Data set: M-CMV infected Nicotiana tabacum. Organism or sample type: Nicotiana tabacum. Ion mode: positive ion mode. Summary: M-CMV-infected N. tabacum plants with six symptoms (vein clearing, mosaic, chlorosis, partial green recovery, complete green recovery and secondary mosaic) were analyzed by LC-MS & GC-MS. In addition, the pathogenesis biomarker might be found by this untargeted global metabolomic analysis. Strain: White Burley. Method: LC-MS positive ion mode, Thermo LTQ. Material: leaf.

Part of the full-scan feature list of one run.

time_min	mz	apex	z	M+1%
5.92	674.7	1.8e4	-	-
5.92	95.4	1.4e4	-	-
5.92	295.1	1.2e4	-	-
5.93	811.8	6.1e4	-	-
5.93	568.7	5.8e4	1	43
5.93	551.5	5.3e4	-	-
5.93	599.5	4.5e4	1	55
5.93	568.0	3.0e4	-	-
5.93	675.5	2.1e4	1	35
5.93	432.5	1.8e4	-	-
5.93	105.1	1.7e4	-	-
5.93	653.7	1.5e4	1	45
5.93	806.2	1.4e4	-	-
5.93	638.5	1.3e4	-	-
5.94	636.5	4.5e4	-	-
5.94	957.5	1.5e4	-	-
5.95	905.7	5.7e4	-	-
5.95	876.1	2.6e4	-	-
5.95	679.9	2.1e4	1	51
5.95	683.7	1.5e4	-	-
5.95	972.4	1.3e4	-	-
5.96	890.9	2.3e4	-	-
5.96	936.7	2.0e4	-	-
5.96	916.8	1.5e4	-	-
5.96	968.8	1.2e4	-	-
5.97	886.5	6.7e4	-	-
5.97	851.9	5.3e4	-	-
5.97	663.7	5.2e4	1	45
5.97	955.7	4.4e4	-	-
5.97	829.8	3.5e4	-	-
5.97	892.1	3.4e4	-	-
5.97	924.8	3.2e4	1	73
5.97	369.4	3.0e4	-	-
5.97	637.5	2.7e4	-	-
5.97	818.8	2.7e4	-	-
5.97	883.7	2.1e4	-	-
5.97	659.0	1.8e4	-	-
5.97	665.8	1.7e4	-	-
5.97	860.0	1.7e4	-	-
5.97	952.8	1.6e4	-	-
5.97	306.5	1.5e4	-	-
5.97	897.8	1.4e4	-	-
5.97	990.8	1.3e4	-	-
5.97	949.0	1.3e4	-	-
5.97	661.6	1.2e4	-	-
5.97	662.7	1.2e4	-	-
5.97	984.3	1.2e4	-	-
5.97	660.8	1.2e4	-	-
5.98	954.6	2.6e4	-	-
5.98	970.7	2.4e4	-	-
5.98	866.6	1.9e4	-	-
5.98	672.5	1.6e4	-	-
5.98	671.4	1.5e4	-	-
5.98	960.7	1.4e4	-	-
5.98	695.9	1.4e4	-	-
5.99	688.5	4.3e4	-	-
5.99	957.5	3.8e4	1	39
5.99	981.6	1.2e4	-	-
6.00	413.6	4.8e4	1	28
6.00	865.5	2.6e4	1	66
6.00	310.5	2.2e4	-	-
6.01	956.6	6.7e4	-	-
6.01	775.4	1.7e4	1	44
6.01	660.4	1.6e4	-	-
6.01	930.0	2.3e4	-	-
6.01	671.9	1.9e4	-	-
6.01	731.2	1.2e4	-	-
6.02	886.7	5.1e4	-	-
6.02	371.4	2.0e4	1	36
6.02	890.3	2.0e4	-	-
6.02	693.9	1.5e4	-	-
6.02	959.9	1.4e4	-	-
6.02	949.9	1.2e4	-	-
6.02	694.8	1.2e4	-	-
6.03	911.2	3.1e4	-	-
6.03	908.7	1.6e4	-	-
6.03	591.9	1.5e4	-	-
6.04	886.0	4.0e4	-	-
6.04	696.8	3.5e4	1	47
6.04	381.5	3.4e4	-	-
6.04	658.4	3.0e4	1	41
6.04	388.4	2.3e4	-	-
6.04	674.0	1.8e4	-	-
6.04	151.1	1.5e4	-	-
6.04	294.9	1.2e4	-	-
6.04	833.9	1.2e4	-	-
6.05	910.2	3.4e4	-	-
6.05	953.8	2.1e4	-	-
6.05	917.8	1.6e4	-	-
6.05	674.8	1.5e4	-	-
6.05	706.8	1.2e4	-	-
6.05	920.8	1.2e4	-	-
6.06	602.5	5.7e4	1	44
6.06	303.6	1.9e4	-	-
6.06	978.7	1.7e4	-	-
6.06	160.3	1.6e4	-	-
6.06	105.3	1.6e4	-	-
6.06	216.6	1.4e4	-	-
6.06	607.7	1.4e4	-	-
6.06	744.2	1.3e4	-	-
